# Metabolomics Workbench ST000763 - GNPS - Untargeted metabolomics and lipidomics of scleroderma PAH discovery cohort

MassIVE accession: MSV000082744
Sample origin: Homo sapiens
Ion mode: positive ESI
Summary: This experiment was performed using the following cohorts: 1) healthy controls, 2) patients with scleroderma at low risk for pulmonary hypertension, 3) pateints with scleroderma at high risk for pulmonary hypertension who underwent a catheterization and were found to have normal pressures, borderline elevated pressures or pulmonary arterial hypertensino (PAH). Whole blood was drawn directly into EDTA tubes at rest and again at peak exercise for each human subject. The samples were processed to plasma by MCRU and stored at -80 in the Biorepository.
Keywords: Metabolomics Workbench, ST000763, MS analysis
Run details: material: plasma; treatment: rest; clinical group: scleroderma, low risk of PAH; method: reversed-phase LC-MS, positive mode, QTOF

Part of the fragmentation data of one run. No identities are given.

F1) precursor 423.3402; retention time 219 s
strong (>30%): 100.1144 214.9890 258.9789 324.3201 324.3325 340.1736 363.1819 365.3235 405.3675
medium (5-30%): 84.0815

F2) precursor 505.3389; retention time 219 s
strong (>30%): 505.3390
medium (5-30%): 59.0631 429.3687
weak (<5%): 115.0823 115.1256 133.0832 321.1538 423.3298 443.1956 488.2729

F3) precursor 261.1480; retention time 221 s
strong (>30%): 98.9767 99.9793 160.0365 201.0227
medium (5-30%): 140.0038 141.0067 158.9955 159.0330 160.0009 201.0627

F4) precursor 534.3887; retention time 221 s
strong (>30%): 534.3915
medium (5-30%): 88.0753 88.1134 100.1160 143.1555 144.1560 397.0521 418.1720 427.0861 435.2457

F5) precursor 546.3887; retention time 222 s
strong (>30%): 546.3913
medium (5-30%): 100.1129 487.2735
weak (<5%): 83.0871 184.0705 417.1538 418.1634 429.3812 459.2889 529.4113

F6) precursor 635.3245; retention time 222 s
strong (>30%): 635.3232
medium (5-30%): 467.1365 523.1968 579.2603
weak (<5%): 163.1106 219.1747 223.0583 271.2058 279.1107 361.0966

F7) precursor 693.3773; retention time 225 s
strong (>30%): 693.3803
medium (5-30%): 594.3841 633.3044 633.4367
weak (<5%): 59.0617 358.3007 573.2745 633.1754 633.2469 676.3369

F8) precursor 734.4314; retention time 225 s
strong (>30%): 734.4304
medium (5-30%): 184.0712 616.1774 635.3311
weak (<5%): 100.1144 327.0782 467.1274 493.2195 671.4912 674.2396

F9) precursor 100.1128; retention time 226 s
strong (>30%): 55.0579 83.0877 100.1143
weak (<5%): 53.0413

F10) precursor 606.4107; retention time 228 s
strong (>30%): 100.1146 507.2486 507.3758 589.3254
medium (5-30%): 368.2438 373.2455

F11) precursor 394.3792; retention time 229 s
strong (>30%): 59.0630 394.3789
medium (5-30%): 151.0273
weak (<5%): 149.0213 150.0233 168.0368 195.1215 212.1386 295.0981 377.3261

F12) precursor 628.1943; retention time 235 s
strong (>30%): 355.0714 371.1003 628.1938
medium (5-30%): 207.0340 223.0603 266.9965 281.0503 341.0218 445.1213 611.2918

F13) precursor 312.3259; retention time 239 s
strong (>30%): 312.3279
medium (5-30%): 100.1143 294.1839 295.1761 295.1994
weak (<5%): 74.1011 88.1133 183.1081 225.1303 295.2151

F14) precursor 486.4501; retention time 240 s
strong (>30%): 88.1142 100.1133 399.2485 486.4478
medium (5-30%): 83.0892 299.1612 387.2871 451.3380 451.3564 469.3970

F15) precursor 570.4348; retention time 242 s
strong (>30%): 177.0901 570.4299
medium (5-30%): 371.2094 489.4659 517.4609 535.4610 553.4832
weak (<5%): 133.0663 255.2283 535.4780

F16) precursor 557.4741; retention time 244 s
strong (>30%): 133.0813 371.2289 372.2256 419.4126 437.4395 539.4711
medium (5-30%): 401.4098 401.4279 437.4147 522.4581

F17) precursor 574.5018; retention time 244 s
strong (>30%): 437.4316 465.4289 539.4604 557.4622
medium (5-30%): 297.2917 419.4248 521.4423 521.4553
weak (<5%): 269.2438 401.4054

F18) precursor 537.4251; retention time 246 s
strong (>30%): 537.4241
medium (5-30%): 59.0643 477.3290
weak (<5%): 100.1135 282.0549 337.2077 442.1190 459.1922 461.1889 504.0976

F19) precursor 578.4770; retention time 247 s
strong (>30%): 479.3727 561.4859 578.4824
medium (5-30%): 100.1135 419.3514 461.3621 543.4739
weak (<5%): 279.1967 335.2603 391.3186

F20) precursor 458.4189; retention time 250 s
strong (>30%): 88.0769 88.1134 423.3562 458.4241
medium (5-30%): 59.0616 100.1128 398.2908 441.2805 441.3621 441.3788

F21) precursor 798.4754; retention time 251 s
strong (>30%): 391.2838 798.4739
medium (5-30%): 149.0224 184.0706 699.3653 780.5367
weak (<5%): 113.1321 167.0338 279.1554 431.2238

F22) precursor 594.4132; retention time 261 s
strong (>30%): 100.1141 279.2276 419.3499 427.2833 461.3614 559.4661 577.3952 577.4827 594.4116
medium (5-30%): 487.0530

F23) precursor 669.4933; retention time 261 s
strong (>30%): 669.4861
medium (5-30%): 486.4274 610.4200
weak (<5%): 59.0625

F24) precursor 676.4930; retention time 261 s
strong (>30%): 616.1758 676.4859
medium (5-30%): 100.1115 557.1644
weak (<5%): 184.0717

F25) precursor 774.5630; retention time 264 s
strong (>30%): 756.5488 774.5576
medium (5-30%): 184.0724 437.4449
weak (<5%): 437.3134

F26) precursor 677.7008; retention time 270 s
strong (>30%): 338.3408 339.3441 340.3477
medium (5-30%): 322.3197
weak (<5%): 304.3068 321.3139 323.3206

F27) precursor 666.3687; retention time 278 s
strong (>30%): 621.3088 666.3657
medium (5-30%): 509.1848 565.2471

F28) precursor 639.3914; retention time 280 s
strong (>30%): 566.2479 622.3100
medium (5-30%): 279.1141 335.1765 336.1801 454.1248 509.1829 510.1861 565.2458 621.3088

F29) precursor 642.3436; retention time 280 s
strong (>30%): 625.3217
medium (5-30%): 512.1915 513.1957 568.2581 569.2579 624.3176 642.3454
weak (<5%): 511.1876

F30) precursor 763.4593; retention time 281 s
strong (>30%): 143.1544
medium (5-30%): 143.1179 703.2969

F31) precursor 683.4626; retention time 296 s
strong (>30%): 623.3156 683.4652
medium (5-30%): 563.3004 567.2525 610.2897 623.4303
weak (<5%): 59.0630 511.1939 545.2668 622.3160

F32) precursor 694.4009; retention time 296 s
strong (>30%): 579.5328 694.3976
medium (5-30%): 74.0986

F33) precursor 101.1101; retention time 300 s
strong (>30%): 55.0572 56.0607 59.0634 84.0911
medium (5-30%): 54.0452 83.0887
weak (<5%): 53.0445 60.0483

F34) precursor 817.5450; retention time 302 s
strong (>30%): 688.3953 817.5480
medium (5-30%): 219.1748 503.2914 576.2668 632.3297 713.4906 744.4579 759.5757 800.5230

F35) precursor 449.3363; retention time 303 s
strong (>30%): 59.0635 449.3372
medium (5-30%): 350.3422
weak (<5%): 266.1116 347.1884

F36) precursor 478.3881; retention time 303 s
strong (>30%): 88.1130 478.3812
medium (5-30%): 88.0775 336.1807 361.0995 418.1617 433.3360
weak (<5%): 279.1121 280.1187 362.1003

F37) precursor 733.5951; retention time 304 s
strong (>30%): 675.5424
medium (5-30%): 184.0735 733.5961

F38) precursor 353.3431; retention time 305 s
strong (>30%): 69.0726 127.0845 252.1369 254.1491 270.1086
medium (5-30%): 69.0865 81.0724 210.1240 236.2019 270.2192

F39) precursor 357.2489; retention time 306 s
strong (>30%): 348.2410 357.2468
medium (5-30%): 162.9463 222.0188 236.2357
weak (<5%): 100.1112 118.9204 166.0643 184.0696 256.1547

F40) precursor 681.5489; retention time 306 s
strong (>30%): 622.4771 681.5480
medium (5-30%): 498.4846 621.3101
weak (<5%): 453.1174 468.4728 492.4806 509.1839 565.2618 664.4587

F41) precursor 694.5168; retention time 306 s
strong (>30%): 694.5146
medium (5-30%): 474.4659 492.4765 579.5327 664.9804
weak (<5%): 280.2656 448.7815 610.3782 654.4137 669.4514

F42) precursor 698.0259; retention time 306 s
strong (>30%): 514.4584 638.4509 639.4555
medium (5-30%): 515.4612 698.0231

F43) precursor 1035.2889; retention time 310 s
strong (>30%): 697.5214 698.5247 1035.2885
medium (5-30%): 638.4423 638.4872 639.4420 973.4435 975.4802 975.5507 1005.3934

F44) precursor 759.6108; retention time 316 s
strong (>30%): 701.5584
medium (5-30%): 184.0732 759.6004

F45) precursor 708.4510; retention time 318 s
strong (>30%): 621.3489 708.4425
medium (5-30%): 88.1139 649.5002
weak (<5%): 525.5039 706.2138

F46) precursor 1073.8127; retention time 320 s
strong (>30%): 723.5388 1073.8137
medium (5-30%): 664.4666
weak (<5%): 540.4774 724.5299

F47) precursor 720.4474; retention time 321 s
strong (>30%): 621.3444
medium (5-30%): 100.1134
weak (<5%): 500.4788

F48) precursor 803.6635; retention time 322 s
strong (>30%): 803.6606
medium (5-30%): 184.0731 704.5186
weak (<5%): 413.2661 723.5342 741.5214 772.5254 785.6379

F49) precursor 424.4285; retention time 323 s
strong (>30%): 59.0630 239.1497 325.2861 364.2562 424.4259
medium (5-30%): 100.1138 208.1694 308.2647 355.2475 407.3332

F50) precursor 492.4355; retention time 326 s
strong (>30%): 100.1133 102.1280 307.1090 363.1681 419.2361 429.3712 447.3528 475.2946 492.4372
medium (5-30%): 101.1158

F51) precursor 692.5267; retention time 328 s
strong (>30%): 184.0733 185.0751 186.0776
medium (5-30%): 674.5554
weak (<5%): 187.0799

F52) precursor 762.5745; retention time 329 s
strong (>30%): 704.5244 762.5849
medium (5-30%): 184.0731 689.5618
weak (<5%): 745.5453

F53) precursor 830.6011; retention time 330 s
strong (>30%): 772.5472
medium (5-30%): 184.0726 573.3066 645.4366 731.5430
weak (<5%): 427.2530 553.5121 693.3759

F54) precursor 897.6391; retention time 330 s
strong (>30%): 556.5285 880.6332 897.6415
medium (5-30%): 283.0202 538.5161 637.5007 711.5497 798.5611 837.5275 853.5190

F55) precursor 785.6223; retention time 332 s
strong (>30%): 184.0735 727.5763
medium (5-30%): 219.1747 220.1791 310.3123 768.5627

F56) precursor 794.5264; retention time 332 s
strong (>30%): 794.5264
medium (5-30%): 611.4612 735.4412
weak (<5%): 184.0730 310.3053 387.2911 653.4773 712.5397 712.5759 736.5385

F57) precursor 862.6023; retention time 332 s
strong (>30%): 804.5529
medium (5-30%): 184.0738 777.5254 862.6138
weak (<5%): 585.5312 731.5405

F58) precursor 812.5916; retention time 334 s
strong (>30%): 754.5353 812.5874
medium (5-30%): 184.0725

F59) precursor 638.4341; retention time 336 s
strong (>30%): 621.3067
medium (5-30%): 88.1125 335.1747 453.1281 509.1837 565.2427
weak (<5%): 271.2065

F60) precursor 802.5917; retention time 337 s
strong (>30%): 219.1738 220.1771 785.5280
medium (5-30%): 729.4664
weak (<5%): 203.1429 743.4604

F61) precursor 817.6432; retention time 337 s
strong (>30%): 730.5352
medium (5-30%): 184.0733 817.6461

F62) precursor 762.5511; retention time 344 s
strong (>30%): 704.5748 762.5544
medium (5-30%): 184.0730 621.4855
weak (<5%): 185.0759 573.4864 577.5166 703.4834 703.5707

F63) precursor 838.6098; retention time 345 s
strong (>30%): 780.5508
medium (5-30%): 184.0732 838.6033

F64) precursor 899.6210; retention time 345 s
strong (>30%): 757.5547 839.5248 899.6292
medium (5-30%): 184.0737 725.5511 726.5562 756.5505 838.4908 855.5621 869.4839

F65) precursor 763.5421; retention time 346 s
strong (>30%): 705.5789 763.5505
medium (5-30%): 184.0727 185.0759 704.5765 725.5491 733.5421
weak (<5%): 186.0776 622.4866

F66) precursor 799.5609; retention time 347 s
strong (>30%): 799.5642
medium (5-30%): 184.0726
weak (<5%): 102.0578 185.0826 542.2720 583.5031

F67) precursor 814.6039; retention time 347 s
strong (>30%): 756.5500
medium (5-30%): 184.0728 814.6039

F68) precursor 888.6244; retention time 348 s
strong (>30%): 628.5363 830.5654
medium (5-30%): 342.3083 627.5385
weak (<5%): 184.0721 341.3055

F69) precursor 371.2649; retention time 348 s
strong (>30%): 362.2590 371.2646
medium (5-30%): 136.9332 162.9480 222.0210 264.2679
weak (<5%): 57.0835 118.9219 239.1405 243.1430

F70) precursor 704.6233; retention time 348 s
strong (>30%): 184.0728 185.0752
medium (5-30%): 125.0001 686.5663 702.3281
weak (<5%): 86.0981 184.9614

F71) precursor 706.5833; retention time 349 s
strong (>30%): 184.0735 706.5809
medium (5-30%): 185.0764 186.0778
weak (<5%): 124.9995 187.0808 688.5703

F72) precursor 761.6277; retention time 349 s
strong (>30%): 703.5726
medium (5-30%): 184.0734 761.6198

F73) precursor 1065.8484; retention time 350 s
strong (>30%): 703.5711 725.5505 1065.8402
medium (5-30%): 184.0721 666.4795
weak (<5%): 542.4965

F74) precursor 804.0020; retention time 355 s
strong (>30%): 621.4801 745.4730 745.5540
medium (5-30%): 146.9820 184.0730 599.4980 620.4690 744.4651 778.5292 779.5380

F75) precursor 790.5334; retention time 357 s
strong (>30%): 369.3516 790.5425
medium (5-30%): 184.0729 404.3894 607.4669 731.4587
weak (<5%): 605.5407 627.5361 628.5352 751.5685

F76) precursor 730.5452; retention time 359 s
strong (>30%): 184.0725 185.0755
medium (5-30%): 124.9997 712.5809 728.2568

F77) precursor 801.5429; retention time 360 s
strong (>30%): 219.1748
medium (5-30%): 184.0730 742.5089 784.5237
weak (<5%): 502.3356 618.5093

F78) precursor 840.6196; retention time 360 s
strong (>30%): 782.5658
medium (5-30%): 184.0726 840.6199

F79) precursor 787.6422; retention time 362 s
strong (>30%): 184.0733 729.5917
medium (5-30%): 727.5660

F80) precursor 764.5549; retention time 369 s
strong (>30%): 579.5330 623.5014
medium (5-30%): 184.0737

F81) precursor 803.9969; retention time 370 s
strong (>30%): 184.0731 621.4836 745.4701 758.5647 782.5667 783.5729
medium (5-30%): 745.5018 784.5632 784.5915
weak (<5%): 526.3330

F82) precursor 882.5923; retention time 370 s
strong (>30%): 782.5651 783.5685
medium (5-30%): 184.0732 605.5472

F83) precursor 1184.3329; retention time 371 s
strong (>30%): 782.5662 804.5475 1184.3345
medium (5-30%): 184.0711 745.4652 783.5574
weak (<5%): 781.5512

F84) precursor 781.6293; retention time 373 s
strong (>30%): 184.0728 598.4852 722.4786 758.5671
medium (5-30%): 146.9815 576.5042 597.4838 621.4824 721.4736 745.4696

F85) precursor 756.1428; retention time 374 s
strong (>30%): 184.0729
medium (5-30%): 185.0786

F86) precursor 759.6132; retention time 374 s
strong (>30%): 184.0730 185.0753
medium (5-30%): 125.0004 184.9624 757.1464
weak (<5%): 86.0986 184.8564 496.3390 497.3417

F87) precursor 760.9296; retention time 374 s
strong (>30%): 184.0734 185.0765
medium (5-30%): 125.0003 186.0778

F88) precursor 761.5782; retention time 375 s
strong (>30%): 761.5743
medium (5-30%): 184.0734 185.0765 186.0779
weak (<5%): 125.0003 187.0806 759.1424

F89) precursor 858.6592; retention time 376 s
strong (>30%): 184.0729 758.5659 759.5701

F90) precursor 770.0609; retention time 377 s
strong (>30%): 580.5371
medium (5-30%): 184.0737 579.5322 581.5397 752.5493 758.5688 759.5709 770.0576
weak (<5%): 721.4772

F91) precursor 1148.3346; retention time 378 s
strong (>30%): 758.5659 780.5465 1148.3300
medium (5-30%): 184.0752 721.4812 759.5705
weak (<5%): 597.4876 781.5556 808.5716 808.6018

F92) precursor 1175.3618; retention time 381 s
strong (>30%): 758.5676 784.5837 785.5870 806.5687 807.5693 808.5794 1175.3463
medium (5-30%): 184.0743 780.5481 782.5643

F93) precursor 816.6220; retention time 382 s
strong (>30%): 758.5683
medium (5-30%): 184.0730 675.5355
weak (<5%): 631.5638

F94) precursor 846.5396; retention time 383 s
strong (>30%): 759.5731 846.5515
medium (5-30%): 184.0744 612.5379 746.5702 747.5693 758.5677 787.4644 788.6057 829.5355

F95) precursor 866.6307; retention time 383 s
strong (>30%): 808.5827 866.6290
medium (5-30%): 184.0728
weak (<5%): 626.5228

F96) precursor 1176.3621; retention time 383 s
strong (>30%): 784.5792
medium (5-30%): 184.0728 758.5610 759.5715 782.5598 785.5905 786.5916 808.5753 809.5809
weak (<5%): 783.5784

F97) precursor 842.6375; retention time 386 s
strong (>30%): 784.5819
medium (5-30%): 184.0725 842.6329

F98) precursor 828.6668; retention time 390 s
strong (>30%): 828.6611
medium (5-30%): 184.0728 463.3302 562.3318 770.5798 784.5756
weak (<5%): 185.0766 645.4918 769.4626 772.5812

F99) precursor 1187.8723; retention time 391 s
strong (>30%): 766.5701 784.5829 785.5856 806.5622 807.5635 808.5838
medium (5-30%): 184.0718 767.5711 772.5829 832.5800

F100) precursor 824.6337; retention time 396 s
strong (>30%): 184.0731 725.5276 766.5698
medium (5-30%): 185.0763 186.0786
weak (<5%): 361.2746 362.2791 584.5134 724.5225 764.4764

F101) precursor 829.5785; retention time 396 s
strong (>30%): 184.0730 742.5715 771.6017 829.5701
weak (<5%): 185.0761 601.5207 770.4938

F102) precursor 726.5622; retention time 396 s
strong (>30%): 361.2726 362.2771 363.2792 364.2610 365.2636 585.5134
medium (5-30%): 366.2659 486.2899 584.5134 708.5212

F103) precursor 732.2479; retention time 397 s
strong (>30%): 184.0724
medium (5-30%): 185.0766

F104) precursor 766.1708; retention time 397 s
strong (>30%): 184.0730 625.5174
medium (5-30%): 526.3229
weak (<5%): 581.5390

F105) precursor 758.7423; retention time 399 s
strong (>30%): 184.0725
medium (5-30%): 185.0757 740.6117
weak (<5%): 125.0000 756.1927

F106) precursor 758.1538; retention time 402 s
strong (>30%): 184.0730

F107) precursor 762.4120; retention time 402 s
strong (>30%): 184.0727 185.0758
medium (5-30%): 125.0001 186.0775 760.1528

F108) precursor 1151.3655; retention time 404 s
strong (>30%): 760.5807 782.5586 1151.3569
medium (5-30%): 184.0734 761.5792
weak (<5%): 599.4971 783.5674

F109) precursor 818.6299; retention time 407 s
strong (>30%): 184.0729 760.5825 810.5966
weak (<5%): 677.5499

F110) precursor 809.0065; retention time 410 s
strong (>30%): 184.0737 625.5146 749.5037 788.5959
medium (5-30%): 146.9839 603.5314 786.6057 787.6015 787.6237 789.6097

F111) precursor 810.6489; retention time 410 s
strong (>30%): 184.0728
medium (5-30%): 125.0002 184.9611 524.3691 808.0109
weak (<5%): 86.0982 184.8558 185.1673 526.3269

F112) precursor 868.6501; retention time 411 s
strong (>30%): 810.6001
medium (5-30%): 184.0736 868.6427

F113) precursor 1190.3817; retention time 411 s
strong (>30%): 786.5972 808.5818 1190.3840
medium (5-30%): 184.0750 749.5096 787.6036 809.5797
weak (<5%): 625.5190

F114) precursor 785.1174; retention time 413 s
strong (>30%): 184.0727
medium (5-30%): 185.0763 782.5625
weak (<5%): 760.5854 783.5773

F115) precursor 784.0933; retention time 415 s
strong (>30%): 184.0723
medium (5-30%): 185.0775

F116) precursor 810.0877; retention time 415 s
strong (>30%): 184.0729
weak (<5%): 626.5179 750.5092 786.5945 787.6042 808.5805 810.0852

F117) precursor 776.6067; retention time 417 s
strong (>30%): 776.5970
medium (5-30%): 184.0730 387.2890 390.2762
weak (<5%): 185.0755 186.0767 510.2982 635.5365 718.5696 766.5367

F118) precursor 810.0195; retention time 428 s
strong (>30%): 184.0734
medium (5-30%): 604.5268 626.5125 749.5392 750.5108 750.5851 782.5982 782.6235 785.6588 807.6354
